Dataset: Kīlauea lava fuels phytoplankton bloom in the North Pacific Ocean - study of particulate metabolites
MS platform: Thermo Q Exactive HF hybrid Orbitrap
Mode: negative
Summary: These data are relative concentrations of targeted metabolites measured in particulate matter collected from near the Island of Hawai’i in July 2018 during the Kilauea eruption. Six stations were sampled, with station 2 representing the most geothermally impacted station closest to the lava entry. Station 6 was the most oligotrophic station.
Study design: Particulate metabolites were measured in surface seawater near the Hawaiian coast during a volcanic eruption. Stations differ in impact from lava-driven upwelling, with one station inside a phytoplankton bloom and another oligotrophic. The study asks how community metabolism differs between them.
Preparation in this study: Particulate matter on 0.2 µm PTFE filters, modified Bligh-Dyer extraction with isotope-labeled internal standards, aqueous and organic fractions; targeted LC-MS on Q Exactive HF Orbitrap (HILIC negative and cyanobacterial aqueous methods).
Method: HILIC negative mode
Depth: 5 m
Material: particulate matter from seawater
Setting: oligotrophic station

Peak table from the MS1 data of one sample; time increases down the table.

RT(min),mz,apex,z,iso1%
1.61,236.1054,1.3e5,-,-
1.61,338.9096,8.2e4,-,-
1.63,229.1444,1.6e5,-,-
1.63,338.2395,1.0e5,-,-
1.63,129.0911,7.7e4,-,-
1.64,201.1491,1.2e5,-,-
1.64,163.0609,7.9e4,-,-
1.64,562.8753,7.4e4,-,-
1.66,185.1543,2.0e5,-,-
1.66,227.7351,1.1e5,-,-
1.67,162.9817,2.0e5,-,-
1.67,311.1868,7.5e4,-,-
1.71,209.1544,2.8e5,-,-
1.71,187.1334,1.5e5,-,-
1.72,209.0948,1.9e5,-,-
1.72,194.9396,1.3e5,-,-
1.75,274.0486,2.0e5,-,-
1.75,165.0401,1.7e5,-,-
1.75,549.1045,1.7e5,-,-
1.75,61.0098,1.2e5,-,-
1.77,136.8907,9.0e4,-,-
1.77,329.2338,7.1e4,-,-
1.77,171.8309,6.9e4,-,-
1.79,194.0433,1.8e5,-,-
1.79,115.0390,7.1e4,-,-
1.80,177.0915,1.3e5,-,-
1.80,348.8698,1.2e5,-,-
1.80,212.8725,9.3e4,-,-
1.80,286.9124,5.6e4,-,-
1.82,211.2816,9.4e4,-,-
1.82,138.0187,7.6e4,-,-
1.84,281.2490,7.8e4,-,-
1.84,411.0898,5.7e4,-,-
1.85,479.7915,2.1e5,-,-
1.85,61.0270,2.1e5,-,-
1.85,180.0455,1.8e5,-,-
1.85,167.8359,1.0e5,-,-
1.85,117.0910,9.0e4,-,-
1.87,276.9109,2.6e5,-,-
1.87,61.0360,1.5e5,-,-
1.87,215.1652,1.5e5,-,-
1.87,305.0822,1.4e5,-,-
1.87,60.9743,1.4e5,-,-
1.87,72.9919,9.8e4,-,-
1.88,277.9099,2.6e5,-,-
1.88,159.1019,1.7e5,-,-
1.88,183.1021,1.5e5,-,-
1.90,134.8643,6.6e4,-,-
1.92,109.0396,2.3e5,-,-
1.92,124.9904,7.1e4,-,-
1.92,273.0763,6.4e4,-,-
1.93,60.9566,1.9e5,-,-
1.93,193.5512,1.2e5,-,-
1.93,212.1323,8.3e4,-,-
1.95,163.0758,1.4e5,-,-
1.95,165.0186,1.4e5,-,-
1.95,246.0576,7.8e4,-,-
1.95,196.9029,7.6e4,-,-
1.96,160.9107,2.5e5,-,-
1.96,178.8427,1.9e5,-,-
1.96,89.0232,1.0e5,-,-
1.96,148.1123,9.3e4,-,-
1.98,158.9110,2.6e5,-,-
1.98,176.8428,2.3e5,-,-
1.98,222.7911,1.6e5,-,-
1.98,180.8394,1.4e5,-,-
1.98,220.7927,9.9e4,-,-
2.00,61.0095,9.2e4,-,-
2.00,348.8700,9.0e4,-,-
2.00,250.1450,6.9e4,-,-
2.01,201.1491,2.1e5,-,-
2.03,171.1019,2.1e5,-,-
2.03,243.1714,1.3e5,-,-
2.03,212.8724,7.3e4,-,-
2.03,226.1083,7.1e4,-,-
2.03,96.9686,6.7e4,-,-
2.03,239.1133,6.0e4,-,-
2.04,213.9636,1.2e5,-,-
2.04,112.9845,1.2e5,-,-
2.04,311.1691,6.4e4,-,-
2.06,145.0861,1.8e5,-,-
2.06,292.8918,1.2e5,-,-
2.08,60.9474,1.9e5,-,-
2.08,79.9561,1.0e5,-,-
2.08,325.1851,7.6e4,-,-
2.09,250.1450,9.7e4,-,-
2.11,72.9919,8.4e4,-,-
2.13,61.0359,1.7e5,-,-
2.13,124.9904,7.2e4,-,-
2.14,117.0910,7.4e4,-,-
2.14,426.8388,6.3e4,-,-
2.16,154.0865,1.8e5,-,-
2.16,229.1556,7.3e4,-,-
2.16,355.0981,4.9e4,-,-
2.17,61.0169,2.4e5,-,-
2.17,60.9673,1.3e5,-,-
2.17,129.0547,1.2e5,-,-
2.19,187.1333,1.9e5,-,-
2.19,137.0235,1.8e5,-,-
2.20,138.0188,1.9e5,-,-
2.20,149.0599,1.1e5,-,-
2.20,199.0971,9.9e4,-,-
2.20,60.9785,9.3e4,-,-
2.20,151.0393,8.4e4,-,-
2.20,222.9697,8.0e4,-,-
2.20,126.9040,8.0e4,-,-
2.22,61.0035,1.5e5,-,-
2.22,84.0079,1.0e5,-,-
2.22,125.0598,7.7e4,-,-
2.22,310.9023,7.4e4,-,-
2.25,171.0114,3.1e5,-,-
2.27,107.0352,2.0e5,-,-
2.27,155.0706,5.8e4,-,-
2.28,163.0757,1.8e5,-,-
2.28,127.0503,1.5e5,-,-
2.28,181.9912,1.4e5,-,-
2.28,60.9668,1.4e5,-,-
2.28,170.0816,1.2e5,-,-
2.30,622.9909,2.4e5,-,-
2.30,157.0862,2.1e5,-,-
2.30,620.9939,1.8e5,-,-
2.30,280.2648,1.2e5,-,-
2.30,238.1086,6.3e4,-,-
2.30,169.0864,5.8e4,-,-
2.31,60.8694,3.0e5,-,-
2.31,143.0705,1.7e5,-,-
2.31,265.1578,1.6e5,-,-
2.33,61.0269,1.8e5,-,-
2.33,226.1084,1.3e5,-,-
2.33,72.9919,7.0e4,-,-
2.35,102.0549,1.5e5,-,-
2.35,98.9479,9.3e4,-,-
2.36,240.8707,1.3e5,-,-
2.38,235.9536,1.1e5,-,-
2.38,115.0390,9.0e4,-,-
2.39,134.9596,1.4e5,-,-
2.39,227.7264,1.2e5,-,-
2.39,159.1019,9.1e4,-,-
2.41,156.0658,8.8e4,-,-
2.41,132.9833,8.2e4,-,-
2.42,196.9027,7.0e4,-,-
2.42,140.9647,6.6e4,-,-
2.44,411.0899,9.3e4,-,-
2.44,96.9686,7.2e4,-,-
2.44,87.0076,7.2e4,-,-
2.45,117.9276,2.9e5,-,-
2.45,268.0715,1.3e5,-,-
2.45,146.0239,7.0e4,-,-
2.49,90.9702,2.6e5,-,-
2.49,272.8836,1.8e5,-,-
2.49,256.0860,1.2e5,-,-
2.49,60.9784,8.9e4,-,-
2.49,76.9902,8.8e4,-,-
2.49,194.9394,7.5e4,-,-
2.49,170.0815,6.4e4,-,-
2.50,61.0091,8.3e4,-,-
2.53,246.0574,7.2e4,-,-
2.55,137.9396,1.3e5,-,-
2.55,265.1482,9.0e4,-,-
2.56,348.8698,1.0e5,-,-
2.58,63.9995,7.5e4,-,-
2.59,124.9904,6.7e4,-,-
2.61,292.8919,1.0e5,-,-
2.61,286.9123,7.9e4,-,-
2.66,60.9566,1.5e5,-,-
2.66,206.0464,1.1e5,-,-
2.67,325.1847,5.9e4,-,-
2.69,141.0006,1.6e5,-,-
2.69,156.9956,1.5e5,-,-
2.69,61.0169,1.2e5,-,-
2.69,98.0236,1.1e5,-,-
2.69,258.0986,8.0e4,-,-
2.69,169.8332,6.1e4,-,-
2.70,61.0271,1.9e5,-,-
2.72,107.0352,2.1e5,-,-
2.75,60.9669,1.2e5,-,-
2.75,286.9123,7.3e4,-,-
2.78,117.9276,2.8e5,-,-
2.78,210.9315,1.4e5,-,-
2.78,227.7226,1.3e5,-,-
2.78,310.9023,8.2e4,-,-
2.78,117.0183,5.8e4,-,-
2.80,60.8694,2.7e5,-,-
2.80,222.9696,7.1e4,-,-
2.81,61.0359,1.5e5,-,-
2.84,109.0396,2.3e5,-,-
2.84,91.0290,1.5e5,-,-
2.84,196.9029,8.3e4,-,-
2.87,61.0275,1.2e5,-,-
2.87,192.9108,7.4e4,-,-
2.87,96.9686,7.0e4,-,-
2.87,107.0486,5.0e4,-,-
2.89,186.1130,1.0e5,-,-
2.89,117.0910,7.7e4,-,-
2.89,154.9978,7.5e4,-,-
2.91,115.0390,8.0e4,-,-
2.94,214.0798,2.8e5,-,-
2.94,118.9258,1.2e5,-,-
2.94,63.9995,8.7e4,-,-
2.94,311.1690,5.4e4,-,-
2.95,60.9733,1.5e5,-,-
2.95,61.0095,1.2e5,-,-
2.95,148.1124,7.2e4,-,-
2.97,79.9561,1.0e5,-,-
2.98,60.9674,1.2e5,-,-
2.98,98.9547,1.2e5,-,-
3.00,61.0101,1.2e5,-,-
3.02,126.9861,1.2e5,-,-
3.03,227.7247,1.3e5,-,-
3.03,265.1483,1.1e5,-,-
3.03,125.9936,8.3e4,-,-
3.03,250.1448,7.7e4,-,-
3.05,336.0800,9.6e4,-,-
3.06,75.0075,3.1e5,-,-
3.06,312.1710,1.4e5,-,-
3.06,348.8698,1.4e5,-,-
3.09,426.8389,2.4e5,-,-
3.09,428.8371,2.0e5,-,-
3.09,346.8721,1.9e5,-,-
3.09,61.0168,1.3e5,-,-
3.09,98.0236,6.7e4,-,-
3.11,205.8668,1.8e5,-,-
3.11,203.8685,1.6e5,-,-
3.11,167.8359,1.2e5,-,-
3.11,61.0359,1.0e5,-,-
3.11,117.0183,7.5e4,-,-
3.11,129.0912,5.8e4,-,-
3.12,209.0452,2.6e5,-,-
3.12,214.0804,2.4e5,-,-
3.12,118.9256,7.5e4,-,-
3.14,125.8990,1.7e5,-,-
3.14,562.8746,1.6e5,-,-
3.14,132.8669,1.5e5,-,-
3.14,214.8325,1.5e5,-,-
3.14,134.8642,1.1e5,-,-
3.14,212.8344,9.2e4,-,-
3.16,169.8333,1.1e5,-,-
3.17,127.8963,7.2e4,-,-
3.20,311.1692,8.5e4,-,-
3.20,246.0575,7.4e4,-,-
3.22,60.8694,2.7e5,-,-
3.22,140.0095,2.4e5,-,-
3.22,227.7205,1.2e5,-,-
3.22,196.9029,1.0e5,-,-
3.22,212.9373,7.1e4,-,-
3.22,192.9109,5.9e4,-,-
3.23,127.0027,8.2e4,-,-
3.25,61.0269,1.5e5,-,-
3.25,473.2833,1.2e5,-,-
3.26,182.0123,1.4e5,-,-
3.26,337.3308,5.8e4,-,-
3.28,357.0621,2.1e5,-,-
3.28,165.0186,5.5e4,-,-
3.30,107.0352,1.6e5,-,-
3.30,121.9817,6.3e4,-,-
3.31,238.1086,9.5e4,-,-
3.31,211.2817,7.9e4,-,-
3.31,286.9125,7.6e4,-,-
3.34,60.9741,9.8e4,-,-
3.34,118.9258,9.2e4,-,-
3.34,222.9696,7.7e4,-,-
3.39,348.8697,9.1e4,-,-
3.39,63.9995,8.8e4,-,-
3.41,61.0091,9.9e4,-,-
3.41,212.0175,7.6e4,-,-
3.41,151.0393,6.6e4,-,-
3.42,154.9922,1.1e5,-,-
3.42,72.9919,7.6e4,-,-
3.42,126.9519,6.9e4,-,-
3.42,129.0911,6.3e4,-,-
3.44,126.9040,2.1e5,-,-
3.44,246.0576,7.4e4,-,-
3.47,214.0813,2.5e5,-,-
3.48,366.0356,1.0e5,-,-
3.48,281.2488,8.4e4,-,-
3.48,212.8724,7.3e4,-,-
3.50,148.1124,9.2e4,-,-
3.50,196.9039,6.8e4,-,-
3.50,132.8669,6.2e4,-,-
3.50,201.1242,5.8e4,-,-
3.52,227.7202,1.3e5,-,-
3.52,238.1086,9.0e4,-,-
3.53,206.0464,1.1e5,-,-
3.53,124.9904,7.7e4,-,-
3.53,239.1130,6.7e4,-,-
3.53,117.0183,5.6e4,-,-
3.55,133.9908,1.8e5,-,-
3.55,61.0042,1.4e5,-,-
3.56,141.0006,2.0e5,-,-
3.56,60.9668,1.0e5,-,-
3.56,61.0098,8.8e4,-,-
3.56,212.9373,5.9e4,-,-
3.58,61.0272,1.8e5,-,-
3.58,61.0360,1.5e5,-,-
3.58,156.9958,7.5e4,-,-
3.59,60.8693,3.1e5,-,-
3.59,60.9475,1.7e5,-,-
3.59,63.9995,9.9e4,-,-
3.59,233.1544,6.1e4,-,-
3.63,60.9744,7.9e4,-,-
3.64,213.0737,3.0e5,-,-
3.64,281.2488,7.4e4,-,-
3.64,129.0546,5.9e4,-,-
3.67,74.9926,2.9e5,-,-
3.67,214.0804,2.7e5,-,-
3.67,250.1451,6.4e4,-,-
3.69,411.0902,1.2e5,-,-
3.70,227.7240,9.3e4,-,-
3.70,325.1848,7.9e4,-,-
3.72,141.0740,1.7e5,-,-
3.73,138.0187,9.4e4,-,-
3.77,60.9668,1.4e5,-,-
3.77,89.0232,1.1e5,-,-
3.77,136.9904,7.9e4,-,-
3.78,239.1066,6.4e4,-,-
3.80,137.0347,2.9e5,-,-
3.80,61.0170,1.9e5,-,-
3.80,118.9258,8.3e4,-,-
3.81,107.0352,3.1e5,-,-
3.81,173.9568,2.0e5,-,-
3.81,93.0447,1.6e5,-,-
3.81,61.0091,1.1e5,-,-
3.81,156.9957,8.2e4,-,-
3.81,260.1293,7.9e4,-,-
3.81,238.1086,7.8e4,-,-
3.83,221.0817,2.1e5,-,-
3.83,286.9125,7.9e4,-,-
3.83,222.9697,7.0e4,-,-
3.84,249.0982,1.4e5,-,-
3.84,123.9010,6.3e4,-,-
3.84,117.0183,5.4e4,-,-
3.89,250.1448,7.0e4,-,-
3.91,196.9027,7.2e4,-,-
3.91,140.0707,5.5e4,-,-
3.92,61.0099,9.5e4,-,-
3.95,165.0185,7.3e4,-,-
3.97,61.0359,1.0e5,-,-
3.98,192.9117,1.1e5,-,-
3.98,84.0079,1.0e5,-,-
4.00,137.9396,9.6e4,-,-
4.00,132.0556,7.4e4,-,-
4.03,60.9732,1.1e5,-,-
4.03,61.0101,8.8e4,-,-
4.06,186.1131,1.1e5,-,-
4.06,137.0266,8.2e4,-,-
4.06,148.1123,7.0e4,-,-
4.08,107.0352,1.8e5,-,-
4.08,311.1691,9.2e4,-,-
4.08,117.0183,6.5e4,-,-
4.11,61.0359,1.3e5,-,-
4.13,167.0535,7.5e4,-,-
4.13,118.9258,5.7e4,-,-
4.14,214.0802,2.6e5,-,-
4.14,164.0346,1.3e5,-,-
4.14,60.9755,9.5e4,-,-
4.14,140.0708,5.2e4,-,-
4.17,112.9706,8.9e4,-,-
4.17,310.9026,8.4e4,-,-
4.19,82.0399,1.5e5,-,-
4.22,79.9561,9.1e4,-,-
4.24,325.1848,8.1e4,-,-
4.25,137.0266,7.4e4,-,-
4.28,562.8736,7.9e4,-,-
4.30,103.0389,2.3e5,-,-
4.30,129.0911,7.1e4,-,-
4.31,213.0737,2.8e5,-,-
4.31,311.1694,8.8e4,-,-
4.31,87.0076,8.0e4,-,-
4.31,124.9904,7.6e4,-,-
4.33,61.0094,1.4e5,-,-
4.38,74.9926,2.8e5,-,-
4.38,60.9787,8.7e4,-,-
4.39,138.0187,1.2e5,-,-
4.39,239.1129,6.2e4,-,-
4.44,286.9122,7.1e4,-,-
4.46,281.2487,6.8e4,-,-
4.50,60.9669,1.2e5,-,-
4.52,109.0396,1.5e5,-,-
4.52,411.0902,1.4e5,-,-
4.53,214.0797,3.0e5,-,-
4.53,61.0042,9.9e4,-,-
4.53,283.6294,8.7e4,-,-
4.53,325.1846,8.0e4,-,-
4.55,61.0171,1.5e5,-,-
4.55,148.1124,7.2e4,-,-
4.55,106.9798,6.5e4,-,-
4.56,61.0269,2.0e5,-,-
4.56,139.0315,1.9e5,-,-
4.56,205.8669,1.4e5,-,-
4.56,137.0266,8.7e4,-,-
4.56,129.0911,6.9e4,-,-
4.56,168.0591,6.9e4,-,-
4.60,132.8669,1.4e5,-,-
4.60,227.7202,1.3e5,-,-
4.60,105.9349,1.1e5,-,-
4.60,124.9904,1.1e5,-,-
4.60,206.1630,7.0e4,-,-
4.61,212.8345,1.7e5,-,-
4.61,134.8643,7.2e4,-,-
4.61,233.1544,6.7e4,-,-
